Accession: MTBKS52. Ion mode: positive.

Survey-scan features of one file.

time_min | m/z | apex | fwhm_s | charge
2.29 | 112.964 | 9.6e0 | 5 | -
2.31 | 145.940 | 1.6e1 | 5 | -
2.32 | 155.002 | 2.2e1 | 17 | -
2.32 | 102.093 | 2.0e1 | 10 | -
2.32 | 115.968 | 1.3e1 | 2 | -
2.32 | 159.968 | 7.5e0 | 5 | -
2.33 | 112.955 | 1.1e1 | 4 | -
2.33 | 388.208 | 1.3e1 | 4 | -
2.34 | 283.131 | 2.7e1 | 3 | -
2.35 | 115.964 | 1.1e1 | 5 | -
2.36 | 114.975 | 1.3e1 | 6 | -
2.37 | 141.958 | 5.5e1 | 8 | -
2.37 | 166.089 | 1.2e1 | 5 | -
2.37 | 127.067 | 1.0e1 | 3 | -
2.39 | 217.161 | 3.1e1 | 3 | -
2.40 | 182.965 | 7.6e0 | 4 | -
2.41 | 179.052 | 2.9e1 | 5 | -
2.42 | 162.028 | 1.3e1 | 4 | -
2.42 | 143.954 | 7.6e0 | 4 | -
2.43 | 111.975 | 1.2e1 | 2 | -
2.44 | 128.953 | 3.7e1 | 29 | -
2.44 | 305.121 | 2.0e1 | 4 | -
2.44 | 322.082 | 8.5e0 | 4 | -
2.44 | 157.053 | 8.1e0 | 4 | -
2.45 | 115.967 | 9.7e0 | 9 | -
2.47 | 114.975 | 1.5e1 | 4 | -
2.49 | 111.019 | 1.6e1 | 10 | -
2.49 | 158.003 | 1.4e1 | 6 | -
2.50 | 189.959 | 1.4e1 | 3 | -
2.55 | 149.062 | 2.9e1 | 2 | -
2.55 | 131.052 | 5.7e1 | 3 | -
2.56 | 338.107 | 3.6e1 | 3 | -
2.57 | 115.964 | 1.3e1 | 4 | -
2.60 | 452.183 | 2.6e1 | 7 | -
2.60 | 156.977 | 8.1e0 | 4 | -
2.61 | 368.105 | 4.9e1 | 3 | -
2.61 | 110.020 | 8.1e0 | 5 | -
2.66 | 308.097 | 3.0e1 | 4 | -
2.66 | 158.006 | 1.1e1 | 6 | -
2.66 | 117.939 | 7.1e0 | 7 | -
2.69 | 111.022 | 2.3e1 | 24 | -
2.69 | 143.957 | 8.1e0 | 4 | -
2.70 | 102.012 | 9.1e0 | 6 | -
2.71 | 115.962 | 1.0e1 | 6 | -
2.71 | 100.508 | 8.1e0 | 5 | -
2.71 | 202.949 | 7.1e0 | 2 | -
2.72 | 405.166 | 1.8e1 | 5 | -
2.73 | 155.004 | 1.9e1 | 4 | -
2.73 | 494.242 | 7.1e0 | 4 | -
2.74 | 145.933 | 1.2e1 | 5 | -
2.74 | 112.959 | 9.1e0 | 4 | -
2.75 | 516.250 | 7.1e0 | 3 | -
2.76 | 158.003 | 1.3e1 | 7 | -
2.77 | 247.134 | 1.0e1 | 3 | -
2.77 | 157.134 | 7.1e0 | 4 | -
2.78 | 331.005 | 2.5e1 | 4 | -
2.78 | 260.163 | 1.6e1 | 4 | -
2.79 | 185.991 | 8.0e0 | 8 | -
2.80 | 128.955 | 3.9e1 | 6 | -
2.80 | 102.093 | 2.7e1 | 4 | -
2.80 | 115.967 | 8.5e0 | 7 | -
2.81 | 128.951 | 3.5e1 | 6 | -
2.81 | 516.224 | 1.2e1 | 2 | -
2.82 | 155.004 | 1.5e1 | 4 | -
2.82 | 159.972 | 7.5e0 | 3 | -
2.85 | 231.966 | 1.4e1 | 2 | -
2.86 | 102.091 | 2.1e1 | 4 | -
2.87 | 117.943 | 1.4e1 | 6 | -
2.87 | 112.959 | 8.0e0 | 3 | -
2.88 | 100.511 | 8.1e0 | 6 | -
2.93 | 476.184 | 1.6e1 | 4 | -
2.94 | 110.016 | 8.1e0 | 6 | -
2.98 | 155.000 | 1.9e1 | 11 | -
2.98 | 112.959 | 1.2e1 | 3 | -
2.99 | 159.966 | 7.1e0 | 10 | -
3.02 | 128.953 | 4.1e1 | 11 | -
3.02 | 114.972 | 1.4e1 | 7 | -
3.02 | 112.015 | 1.0e1 | 5 | -
3.03 | 111.019 | 2.3e1 | 9 | -
3.03 | 158.000 | 1.1e1 | 3 | -
3.04 | 102.014 | 8.5e0 | 5 | -
3.04 | 142.964 | 9.1e0 | 4 | -
3.05 | 213.155 | 7.2e0 | 3 | -
3.06 | 111.023 | 2.8e1 | 12 | -
3.08 | 231.170 | 2.6e1 | 4 | -
3.08 | 102.091 | 1.8e1 | 4 | -
3.08 | 112.018 | 8.3e0 | 4 | -
3.09 | 450.154 | 1.6e1 | 5 | -
3.10 | 229.156 | 4.7e1 | 6 | -
3.10 | 149.048 | 1.3e1 | 5 | -
3.10 | 100.509 | 9.1e0 | 7 | -
3.11 | 235.148 | 4.9e1 | 4 | -
3.11 | 111.981 | 1.7e1 | 2 | -
3.12 | 115.969 | 1.0e1 | 6 | -
3.12 | 110.019 | 9.0e0 | 4 | -
3.14 | 130.968 | 4.6e1 | 89 | -
3.15 | 154.997 | 2.4e1 | 4 | -
3.15 | 201.013 | 8.1e0 | 6 | -
3.15 | 117.941 | 1.4e1 | 4 | -
3.15 | 112.968 | 8.6e0 | 3 | -
3.17 | 128.954 | 3.7e1 | 9 | -
3.17 | 159.962 | 1.1e1 | 3 | -
3.17 | 182.965 | 8.9e0 | 5 | -
3.20 | 237.084 | 1.4e1 | 2 | -
3.21 | 100.509 | 8.9e0 | 4 | -
3.22 | 141.962 | 5.8e1 | 8 | -
3.23 | 483.052 | 3.7e1 | 2 | -
3.26 | 155.000 | 2.0e1 | 5 | -
3.26 | 743.196 | 1.1e1 | 6 | -
3.26 | 139.974 | 9.1e0 | 7 | -
3.29 | 112.016 | 1.3e1 | 4 | -
3.29 | 110.020 | 1.1e1 | 4 | -
3.31 | 338.091 | 2.1e1 | 3 | -
3.32 | 111.979 | 1.7e1 | 4 | -
3.33 | 383.088 | 1.2e1 | 3 | -
3.34 | 114.971 | 1.4e1 | 6 | -
3.34 | 112.968 | 1.1e1 | 4 | -
3.34 | 265.158 | 1.1e1 | 4 | -
3.39 | 102.091 | 2.1e1 | 28 | -
3.39 | 112.961 | 1.2e1 | 4 | -
3.40 | 128.953 | 3.9e1 | 16 | -
3.40 | 599.160 | 2.7e1 | 6 | -
3.40 | 551.929 | 1.5e1 | 3 | -
3.42 | 449.209 | 8.1e0 | 4 | -
3.43 | 117.935 | 8.1e0 | 3 | -
3.44 | 100.509 | 9.0e0 | 10 | -
3.45 | 169.979 | 1.1e1 | 5 | -
3.46 | 111.987 | 1.3e1 | 6 | -
3.46 | 115.968 | 1.2e1 | 5 | -
3.47 | 787.225 | 3.4e1 | 3 | -
3.50 | 145.931 | 1.2e1 | 7 | -
3.51 | 114.976 | 1.2e1 | 10 | -
3.51 | 757.199 | 8.1e0 | 6 | -
3.52 | 186.955 | 2.2e1 | 4 | -
3.52 | 130.163 | 9.1e0 | 3 | -
3.53 | 100.508 | 1.1e1 | 7 | -
3.54 | 334.039 | 3.7e1 | 4 | -
3.54 | 139.026 | 9.6e0 | 4 | -
3.54 | 139.991 | 9.1e0 | 5 | -
3.55 | 457.112 | 2.4e1 | 3 | -
3.55 | 117.093 | 1.7e1 | 3 | -
3.58 | 156.963 | 7.1e0 | 7 | -
3.59 | 293.111 | 1.7e1 | 2 | -
3.59 | 112.019 | 1.3e1 | 8 | -
3.60 | 607.604 | 4.5e1 | 3 | -
3.60 | 603.140 | 3.7e1 | 3 | -
3.61 | 681.068 | 3.3e1 | 3 | -
3.61 | 635.066 | 3.2e1 | 3 | -
3.61 | 683.079 | 1.6e1 | 4 | -
3.62 | 579.129 | 5.2e1 | 3 | -
3.62 | 185.985 | 8.1e0 | 6 | -
3.63 | 130.155 | 2.2e1 | 3 | -
3.63 | 693.085 | 1.1e1 | 4 | -
3.64 | 113.967 | 4.8e1 | 4 | -
3.64 | 481.110 | 1.1e1 | 2 | -
3.65 | 114.972 | 1.5e1 | 9 | -
3.65 | 112.961 | 9.1e0 | 7 | -
3.65 | 100.510 | 9.1e0 | 7 | -
3.66 | 177.053 | 4.7e1 | 5 | -
3.67 | 467.120 | 5.5e1 | 4 | -
3.67 | 112.013 | 1.2e1 | 3 | -
3.67 | 169.979 | 1.1e1 | 4 | -
3.67 | 110.018 | 1.0e1 | 8 | -
3.69 | 102.094 | 2.3e1 | 8 | -
3.69 | 263.142 | 1.0e1 | 4 | -
3.71 | 145.928 | 1.2e1 | 4 | -
3.71 | 757.191 | 9.2e0 | 4 | -
3.72 | 159.966 | 8.1e0 | 8 | -
3.74 | 110.021 | 1.0e1 | 4 | -
3.75 | 111.019 | 2.9e1 | 12 | -
3.75 | 156.972 | 1.3e1 | 4 | -
3.75 | 102.014 | 9.4e0 | 4 | -
3.75 | 114.977 | 8.6e0 | 5 | -
3.77 | 128.953 | 4.2e1 | 15 | -
3.78 | 265.159 | 3.4e1 | 3 | -
3.79 | 743.204 | 2.8e1 | 3 | -
3.80 | 634.065 | 3.6e1 | 4 | -
3.80 | 583.754 | 2.0e1 | 3 | -
3.81 | 680.075 | 4.9e1 | 3 | -
3.81 | 681.072 | 3.5e1 | 5 | -
3.81 | 609.106 | 2.2e1 | 6 | -
3.81 | 102.095 | 2.0e1 | 8 | -
3.81 | 1795.331 | 1.2e1 | 3 | -
3.81 | 603.137 | 4.7e1 | 6 | -
3.81 | 582.785 | 3.0e1 | 4 | -
3.81 | 1216.224 | 2.8e1 | 2 | -
3.81 | 564.141 | 2.8e1 | 4 | -
3.82 | 128.956 | 3.2e1 | 5 | -
3.84 | 727.198 | 4.7e1 | 3 | -
3.84 | 155.001 | 1.5e1 | 3 | -
3.84 | 145.936 | 1.4e1 | 7 | -
3.85 | 1215.233 | 2.4e1 | 4 | -
3.86 | 635.077 | 4.7e1 | 4 | -
3.86 | 338.550 | 2.9e1 | 4 | -
3.86 | 582.668 | 2.6e1 | 5 | -
3.86 | 339.551 | 2.0e1 | 2 | -
3.86 | 461.107 | 1.4e1 | 3 | -
3.86 | 629.131 | 1.2e1 | 3 | -
3.86 | 608.108 | 5.8e1 | 3 | -
3.86 | 318.039 | 2.4e1 | 6 | -
